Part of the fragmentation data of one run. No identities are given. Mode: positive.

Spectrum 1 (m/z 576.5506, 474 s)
m/z 576.5468;999 280.1631;394 279.1603;265 149.0231;250 281.1674;200 205.0861;176 206.0890;150 150.0267;122 207.0984;119 89.0598;73 133.0833;68 315.2924;58 151.0283;52 369.3536;46 301.2782;44 370.3580;42 208.1012;40 559.3979;34 559.4971;34 298.1835;25 297.1869;25 117.0940;25.

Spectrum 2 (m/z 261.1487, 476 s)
m/z 98.9738;999 160.0052;543 159.0341;457 139.9990;343 59.0668;167 98.9816;144.

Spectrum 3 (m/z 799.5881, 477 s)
m/z 392.2883;999 391.2834;890 184.0740;275 149.0229;264 167.0314;146 279.1546;95 261.1516;72 280.1595;71 113.1345;61 375.2263;59 781.6311;55 409.3101;48 604.5912;48 408.3227;39 369.3495;38 264.2632;38 262.1544;34 574.6008;28 753.4902;26 168.0352;25 150.0238;25 150.0333;25.

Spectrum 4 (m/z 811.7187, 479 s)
m/z 793.6734;999 631.6213;415 264.2670;129 613.6099;112 265.2710;81 184.0722;74 649.6298;70 630.6181;61.

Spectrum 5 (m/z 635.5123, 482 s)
m/z 635.5140;999 428.3633;132 488.4204;119 59.0624;116 487.4180;104 545.4621;29 427.3540;28 546.4805;27 203.1076;14 165.0907;12 546.4515;8 503.4059;7 503.4229;6 205.1174;5.

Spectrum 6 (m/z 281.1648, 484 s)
m/z 151.0282;999 150.0259;860 149.0232;551 281.1650;234 207.0905;173 206.0862;84 121.0276;48 205.0899;41 122.0325;33.

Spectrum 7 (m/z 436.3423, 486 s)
m/z 436.3384;999 149.0225;315 391.2890;224 377.1255;218 391.2711;200 395.1013;110 261.0498;77 113.0570;67 419.3095;65 401.3248;63 88.1152;56 167.0322;39 261.1386;38 419.2149;32 419.3334;32 223.1325;24 217.0583;23 113.1283;17 419.2901;16 293.1654;14 71.0868;13 263.0488;13.

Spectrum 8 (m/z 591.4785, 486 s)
m/z 591.4828;999 369.3490;686 223.1312;99 429.3651;76 445.3624;57 445.3892;47 430.3803;47 574.4087;46 161.1319;39 135.1167;22 147.1141;19 163.1068;18 335.2513;18 121.0980;16 203.1815;15 417.3718;15.

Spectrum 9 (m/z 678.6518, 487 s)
m/z 678.6450;999 59.0626;74 602.5720;44 661.4554;36 580.5444;31 580.5223;22 369.3511;22 620.5704;20 88.1130;20 428.3594;17 488.4231;14 584.5891;13 618.1694;13 370.3557;12 643.5325;10 487.4138;9 661.5591;9 618.4872;7 371.3522;7 642.6234;5.

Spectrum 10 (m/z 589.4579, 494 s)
m/z 589.4575;999 59.0632;123 221.1136;94 587.5911;9.

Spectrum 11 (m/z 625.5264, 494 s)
m/z 625.5318;999 257.1139;278 59.0631;124 623.4571;43 296.1050;41 623.5470;38 565.4358;32 235.0478;21 301.1439;18 607.5863;14.

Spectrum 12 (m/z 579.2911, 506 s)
m/z 301.1411;999 579.2903;217.

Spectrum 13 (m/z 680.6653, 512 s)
m/z 680.6653;999 663.4520;322 59.0631;142 607.3893;87 551.3266;58 495.2650;53 604.6018;38 369.3524;24 662.6487;15 622.6133;14 439.2051;13 663.5659;10 264.2671;10 678.5051;8.

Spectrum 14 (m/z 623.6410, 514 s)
m/z 605.6053;999 264.2681;230 265.2719;195 587.5898;115 282.2798;35 283.2834;30 575.5955;24.

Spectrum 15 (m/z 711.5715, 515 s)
m/z 711.5750;999 369.3534;192 343.2442;101 693.5590;16 325.2307;15 709.2985;15 367.3449;13 88.1110;13 368.1759;10 325.2132;9 147.1171;9 287.2776;7 247.2352;6 175.1497;6 676.5555;6 89.1157;6 645.6168;6 285.2524;6 243.2103;5 151.1376;5.

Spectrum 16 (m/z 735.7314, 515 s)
m/z 735.7324;999 88.1131;211 630.6109;83 727.5428;76 367.2504;75 648.6203;42 369.3506;41 184.0745;39 370.3610;33 357.9856;33 727.5714;31 630.6348;31 610.2299;24 59.0625;23 264.2726;23 382.3544;19 700.6014;17 675.1495;17 653.5485;17 622.2914;16 727.6019;13 147.1218;10.

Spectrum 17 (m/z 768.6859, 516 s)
m/z 768.6844;999 88.1130;140 282.2803;17 389.3072;15 627.5347;13 579.5247;11 578.4140;7 658.4848;6 184.0719;5.

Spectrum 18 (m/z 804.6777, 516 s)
m/z 804.6797;999 413.2668;378 414.2706;366 703.5631;82 184.0718;38 621.4824;37 745.4595;35 375.1834;33 369.3535;33 100.1114;30 376.1878;29 745.5137;22 787.6356;21 531.3995;16 358.1745;13 744.4648;13 745.4886;12 301.1408;12 420.3301;8.

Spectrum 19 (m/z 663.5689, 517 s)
m/z 663.5649;999 369.3492;727 607.3893;225 495.2671;175 551.3275;173 295.2295;160 439.1965;45 277.2164;45 549.4584;32 477.4509;31 161.1326;22 367.3363;22 645.5422;18 243.2123;16 257.2266;15.

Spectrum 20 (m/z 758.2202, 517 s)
m/z 758.2192;999 184.0731;148 281.0518;123 503.1070;96 429.0894;69 341.0194;50 415.0382;41 355.0726;32 221.0847;22 755.7893;11 369.3575;9 147.0662;9 295.1006;7 207.0294;7 326.9737;6 519.1408;5 266.9952;5.

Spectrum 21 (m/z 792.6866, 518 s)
m/z 792.6834;999 88.1130;101 310.3087;80 385.2727;54 493.3786;20 369.3565;15 732.5743;12 775.5986;12 603.5253;11 775.6413;10 774.5664;9 184.0708;8 775.5551;8 607.5704;8 774.5466;7 641.5349;7 519.4073;7 651.5344;7 88.0738;7 727.5588;5 495.3898;5.

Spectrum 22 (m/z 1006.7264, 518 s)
m/z 1006.7192;999 728.5659;772 727.5640;228 905.7067;32 661.4747;16.

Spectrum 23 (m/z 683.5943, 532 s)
m/z 683.5925;999 427.3536;258 665.6601;210 445.3649;174 165.0911;53 666.4521;39 203.1086;36 231.1391;31 384.3281;31 205.1192;25 409.3551;23 579.5359;20 245.1540;18 369.3542;18 647.6412;18 219.1366;17 301.1389;17 666.4731;17 177.0937;15 151.0747;15 217.1255;15 266.2670;14.

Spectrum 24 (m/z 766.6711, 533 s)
m/z 766.6648;999 88.1126;112 581.5337;22 725.5612;16 749.4893;10 619.5239;7 619.4926;6 689.5764;6 282.2852;6.

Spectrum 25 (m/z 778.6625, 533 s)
m/z 778.6578;999 743.6185;716 473.3293;151 761.6367;139 221.0479;105 725.6125;71 461.2928;38 637.5612;37 237.0430;36 491.3387;34 760.6628;19 713.5813;19 489.3251;19 209.0116;18 579.5342;18 760.6289;16 507.3262;14.

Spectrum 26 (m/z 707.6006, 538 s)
m/z 707.5991;999 429.2395;126 368.3377;112 367.3333;96 690.7110;57 317.1147;41 59.0629;38 369.3525;26 370.3545;23 672.5977;22 386.3478;22 608.6246;20 385.3498;19 301.2184;12 371.3514;12 648.5323;11 690.5863;10 647.1636;10 441.2970;10 705.3397;9 689.5917;9 429.3745;9.

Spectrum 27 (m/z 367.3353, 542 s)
m/z 88.1133;999 89.1164;342 322.3092;28.

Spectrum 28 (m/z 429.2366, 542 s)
m/z 165.0907;999 429.2426;610 163.1111;178 205.1210;164 177.0894;130 191.1046;122 401.3428;109 219.1392;98 411.3599;72 149.0964;70 233.1510;60 317.2420;55 175.1115;48 383.3339;42 289.2154;39 137.0943;39 215.1451;35 201.1254;34 247.1666;33 331.2606;33 275.1978;32 373.3084;28.

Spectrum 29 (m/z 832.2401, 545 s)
m/z 832.2412;999 355.0686;168 649.5175;161 773.5053;132 281.0514;44 184.0744;38 221.0879;37 503.1046;30 503.1313;23 429.0834;21 829.9355;13 266.9966;13 773.5534;12 341.0143;12 577.1254;11 371.1042;11 146.9833;10 429.1046;10 207.0350;9 415.0504;9.

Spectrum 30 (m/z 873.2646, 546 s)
m/z 873.2680;999 786.6011;957 184.0728;64 856.7153;37 268.9793;36 59.0639;36 815.6125;27.

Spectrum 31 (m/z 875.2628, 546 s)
m/z 875.2694;999 184.0732;731 788.6190;203 815.6825;142 787.6018;87 185.0747;77 59.0619;59 788.6478;50 750.4521;39 815.4806;28.

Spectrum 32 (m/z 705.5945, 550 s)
m/z 705.5904;999 384.3346;176 383.3294;130 369.3518;90 688.5751;90 370.3560;79 59.0633;42 319.2297;14 670.4755;9 687.5331;8 371.3589;7 703.3549;7 703.2979;6 604.6238;6 320.2279;6 670.5605;6 435.2492;6.

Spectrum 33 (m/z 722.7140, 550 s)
m/z 722.7119;999 369.3488;956 370.3513;174 705.5092;151 607.5679;143 59.0631;120 705.5726;115 367.3381;110 371.3587;86 704.6981;85 687.5621;65 705.4719;63 303.2332;55 671.5532;40 607.5389;37 337.2291;34 720.2150;30 671.5855;28 646.6684;27 243.2109;26 720.2924;26 102.1275;26.

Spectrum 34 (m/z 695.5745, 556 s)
m/z 695.5797;999 580.5383;774 369.3502;233 327.2440;51 309.2400;20.

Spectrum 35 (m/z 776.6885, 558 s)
m/z 776.6778;999 640.6240;582 88.1125;99 675.6675;92 360.3535;68 759.7257;56 680.6264;29 369.3499;27 119.0275;24 74.0972;17 774.2533;16 759.7620;13 758.5529;12 625.5595;12 609.2803;12.

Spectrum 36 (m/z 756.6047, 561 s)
m/z 756.6078;999 696.5823;273 337.2422;120 369.3521;19 397.2896;17 355.2528;12 416.3193;9 714.5719;9 184.0735;7 754.2024;6.

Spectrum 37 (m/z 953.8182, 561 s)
m/z 640.6283;999 675.6627;348 279.1578;326 205.0857;87 360.3510;83 149.0225;71 658.6420;50.

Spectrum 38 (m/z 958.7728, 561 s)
m/z 680.6197;999 958.7726;499 301.1408;264.

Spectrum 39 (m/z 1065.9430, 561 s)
m/z 391.2833;999 640.6280;830 1065.9521;288 675.6658;200 1048.8810;125 310.3106;119 1048.8470;92 149.0224;92 641.5724;90 279.1582;80 675.6956;70 641.5995;68 1006.5204;59 167.0329;46 392.2935;43 360.3561;40 680.6153;33 669.6219;31 658.6317;31 408.3216;30 639.6243;26 261.1437;21.

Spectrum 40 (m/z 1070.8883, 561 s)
m/z 1070.8899;999 680.6194;684 413.2668;571 663.4560;24 184.0732;18.

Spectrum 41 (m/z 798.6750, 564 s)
m/z 798.6725;999 391.2825;236 88.1129;112 780.5479;39 149.0225;37 680.6208;35 279.1570;18 184.0731;13 167.0325;13 408.3120;11 261.1491;9 111.0909;5.

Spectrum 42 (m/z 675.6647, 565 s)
m/z 640.6268;999 360.3517;144 675.6645;133 658.6376;29.

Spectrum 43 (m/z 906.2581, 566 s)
m/z 906.2581;999 429.0887;134 355.0702;90 281.0504;28 221.0844;24 341.0155;24 503.1077;15 295.1042;12 709.5467;7 889.2208;6 415.0330;6 889.2504;5.

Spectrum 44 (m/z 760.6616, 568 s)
m/z 760.6560;999 184.0726;333 74.0982;73 185.0770;20.

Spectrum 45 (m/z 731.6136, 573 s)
m/z 731.6049;999 714.5883;112 369.3519;109 370.3511;94 368.3392;67 346.2493;47 345.2413;36 367.3398;36 663.5597;21 184.0746;21 69.0465;20 629.5262;18 714.7013;18 341.1759;12 696.4653;9 295.2227;8 591.8685;8 428.3770;7 729.2828;7 714.5088;7 713.6187;7 696.6077;6.

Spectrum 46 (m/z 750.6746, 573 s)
m/z 750.6721;999 88.1130;195 715.5829;6 748.2651;5.

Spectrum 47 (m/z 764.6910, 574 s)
m/z 764.6859;999 579.5327;660 102.1282;209 617.1730;114 369.3534;89 493.4228;36 413.2693;33 623.4974;22 663.4598;22 184.0755;21 702.5927;21 729.5864;20 600.8765;19 746.7352;18 687.5762;18 747.7656;17 575.5099;17 684.6019;16 616.1794;15 88.1121;15 428.3677;15 253.2515;14.

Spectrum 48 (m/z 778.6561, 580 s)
m/z 743.6194;999 778.6558;917 473.3302;257 761.6379;174 221.0477;131 725.6061;79 491.3435;67 461.2935;52 237.0440;50 731.5897;44 760.7438;31 760.6398;30 489.3232;30 193.0181;26 479.3026;25.

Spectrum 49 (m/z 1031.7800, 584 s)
m/z 1031.7847;999 971.7114;258 973.7109;161 936.5600;109 996.6617;53 966.5990;29 954.5529;25 973.7513;24 935.5623;24 59.0634;22 973.7906;19 1014.6431;13 971.6026;13 1014.7965;13 949.6956;12 936.5173;12 1014.6959;10 946.7525;10 753.5668;9 987.6774;9 753.6332;9 882.5701;9.

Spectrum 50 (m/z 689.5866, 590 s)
m/z 689.5789;999 369.3514;674 321.2408;109 303.2262;43 385.3434;42 392.2807;34 591.5132;33 394.2962;17 215.1818;17 257.2267;17 207.2145;16 319.2260;16 367.3496;15 247.2438;14 243.2069;14 393.2936;14.

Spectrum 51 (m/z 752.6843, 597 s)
m/z 752.6902;999 88.1127;176 692.5081;36 361.2694;26 611.5447;19 734.6962;19 637.5626;17 735.5228;9 735.5458;9 716.7578;9 637.5234;9 369.3442;7 339.2928;6.

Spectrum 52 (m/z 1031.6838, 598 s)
m/z 949.7237;999 1031.6984;791 973.7245;143 936.5616;41.

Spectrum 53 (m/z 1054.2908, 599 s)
m/z 1054.2952;999 355.0671;84 184.0720;79 429.0893;47 503.1080;36 281.0536;36 1050.9329;19 1001.6450;18 221.0834;17 1037.2961;16 770.6563;16 771.6560;15 577.1184;15 185.0773;15 341.0173;14 1037.2631;8 295.1077;7 207.0332;6 1051.8915;6 769.6204;5.

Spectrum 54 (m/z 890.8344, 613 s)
m/z 577.5155;999 586.5882;404 264.2668;322 575.5018;233 873.7231;100 601.5104;82 617.5092;80 599.5059;76 573.4988;62 88.1126;56 591.4939;48 429.3672;45 887.8746;44 873.7634;38 808.5714;37 603.5510;37 872.8151;36 855.7543;33 801.7473;31 59.0627;27.

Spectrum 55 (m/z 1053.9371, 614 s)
m/z 1053.9244;999 184.0729;101 769.6492;25 663.4894;20 685.4776;20 687.4971;19 1002.8081;10 713.5144;8 325.2188;8 903.7294;7 488.4223;6 927.7242;6 375.2319;6 663.5157;6 711.4822;6 1018.8391;6 355.0682;5 877.7401;5 1050.5594;5 687.4671;5 685.4476;5.

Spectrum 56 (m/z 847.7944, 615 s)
m/z 574.4904;999 576.5051;995 550.4904;679 573.4871;504 575.5025;498 549.4874;393 548.4752;249 830.7288;228 602.5207;164 578.5191;157 547.4700;142 552.5046;81 577.5171;69 601.5168;58 812.7203;46 551.5001;44 845.0551;35 263.2365;29 313.2739;25.

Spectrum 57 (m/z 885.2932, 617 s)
m/z 885.2839;999 867.8352;259 580.8264;246 866.8301;209 564.5042;197 563.5029;186 581.8314;137 612.8785;128 613.8962;81 868.7441;78 576.5004;65 264.2648;65 612.5089;50 611.5010;50 626.5198;48 586.4845;44 586.5848;41 599.5011;36 575.5080;36 600.4963;30 585.4792;29 625.5284;18.

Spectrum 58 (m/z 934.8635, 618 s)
m/z 916.8453;999 589.5159;729 630.6110;239 917.7617;168 612.6068;167 613.5208;160 647.5010;146 637.5220;95 264.2682;91 649.5194;82 903.7356;62 852.7092;57 877.7306;48 625.5200;45 606.6114;44 635.4966;43 899.7443;37 311.2389;34 327.2912;28 587.5071;25 827.6454;24 591.5457;22.

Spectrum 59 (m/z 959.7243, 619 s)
m/z 877.7234;999 959.7194;587 901.7233;62.

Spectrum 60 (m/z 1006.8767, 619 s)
m/z 1006.8730;999 102.1280;171 101.1057;7 905.7633;6 100.1121;5 905.7346;5.

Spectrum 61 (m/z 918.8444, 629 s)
m/z 613.8889;999 614.8930;547 612.8845;135 615.8980;72.

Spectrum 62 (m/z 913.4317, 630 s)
m/z 609.8653;999 608.8593;861 610.8716;850 611.8779;587 612.8834;374 613.8901;168 607.8534;94 592.5344;31 910.3987;26 614.8903;22.

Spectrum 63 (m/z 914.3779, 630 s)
m/z 610.8713;999 609.8647;908 611.8773;830 612.8835;491 613.8898;225 608.8591;118 614.8921;33 911.4013;27.

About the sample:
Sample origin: Mus musculus
Time: 16 weeks of age
Strain: C57BL/6
Treatment: high-fat diet
Material: plasma
Dataset: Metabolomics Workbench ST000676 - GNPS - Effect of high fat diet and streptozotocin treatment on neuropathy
